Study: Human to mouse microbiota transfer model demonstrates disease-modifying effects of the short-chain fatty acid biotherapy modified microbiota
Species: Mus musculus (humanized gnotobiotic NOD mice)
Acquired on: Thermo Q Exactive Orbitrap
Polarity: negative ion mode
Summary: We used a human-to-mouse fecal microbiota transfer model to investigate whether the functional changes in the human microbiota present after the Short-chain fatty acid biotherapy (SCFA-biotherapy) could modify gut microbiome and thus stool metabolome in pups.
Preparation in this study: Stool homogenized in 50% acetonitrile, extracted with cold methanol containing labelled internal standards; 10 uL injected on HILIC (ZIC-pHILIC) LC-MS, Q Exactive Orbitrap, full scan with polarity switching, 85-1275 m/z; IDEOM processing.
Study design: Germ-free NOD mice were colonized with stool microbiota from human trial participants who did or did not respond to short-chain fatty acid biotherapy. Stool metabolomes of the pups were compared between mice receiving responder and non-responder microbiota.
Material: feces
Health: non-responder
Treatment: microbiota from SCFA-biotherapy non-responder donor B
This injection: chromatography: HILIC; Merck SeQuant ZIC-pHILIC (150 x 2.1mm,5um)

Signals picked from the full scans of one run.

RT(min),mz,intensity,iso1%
5.31,315.0717,4.4e5,-
5.31,319.1296,3.8e5,-
5.31,382.1496,3.8e5,-
5.31,227.1390,2.9e5,-
5.31,218.0473,2.5e5,-
5.32,285.0620,9.4e5,-
5.32,247.1548,3.9e5,-
5.32,433.1129,3.4e5,-
5.34,277.1213,3.4e5,-
5.34,143.1075,3.2e5,-
5.34,288.0874,3.1e5,-
5.34,89.0243,2.6e5,-
5.34,267.1229,2.5e5,-
5.35,322.0928,6.8e5,-
5.35,225.1606,2.7e5,-
5.35,409.1883,2.6e5,-
5.37,265.0715,5.7e5,-
5.37,475.1236,4.0e5,-
5.37,235.0812,3.0e5,-
5.37,143.0711,2.8e5,-
5.37,424.2465,2.8e5,-
5.37,279.1350,2.7e5,-
5.38,475.3707,3.7e5,-
5.38,363.1082,3.6e5,-
5.38,303.0718,3.5e5,-
5.38,409.1625,2.6e5,-
5.38,257.1141,2.5e5,-
5.40,261.1344,3.7e5,-
5.40,138.0558,2.9e5,-
5.40,330.1152,2.6e5,-
5.41,326.1235,4.3e5,-
5.43,248.0583,4.6e5,-
5.44,288.1895,2.3e6,12
5.44,337.1405,3.8e5,-
5.44,296.0855,3.5e5,-
5.44,234.1096,2.9e5,-
5.44,182.0281,2.4e5,-
5.46,288.1554,3.0e5,-
5.47,123.9019,9.6e5,-
5.47,190.0543,8.3e5,-
